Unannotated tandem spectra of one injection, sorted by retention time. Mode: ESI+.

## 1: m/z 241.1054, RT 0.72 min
70.9304,5%
83.0493,6%
89.0597,6%
97.0650,7%
99.0444,15%
121.0652,6%
181.0864,5%
195.1026,6%
223.0943,11%
241.1050,100%

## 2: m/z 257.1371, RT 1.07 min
95.0858,8%
98.9844,8%
99.0442,13%
111.0441,11%
111.0800,7%
179.0704,9%
193.0869,8%
221.0815,9%
239.1272,7%
257.1360,100%

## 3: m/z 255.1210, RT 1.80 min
77.8763,6%
93.0687,6%
99.0441,8%
237.1118,10%
255.1205,100%

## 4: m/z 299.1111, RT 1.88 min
81.0335,7%
99.0441,6%
153.0920,5%
197.0820,7%
221.1187,5%
239.1249,14%
263.0910,11%
281.1379,16%
289.0747,5%
299.1107,100%

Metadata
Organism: Homo sapiens
Instrument: Q Exactive
Material: skin swab
Data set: Pharm vs Control Skin study
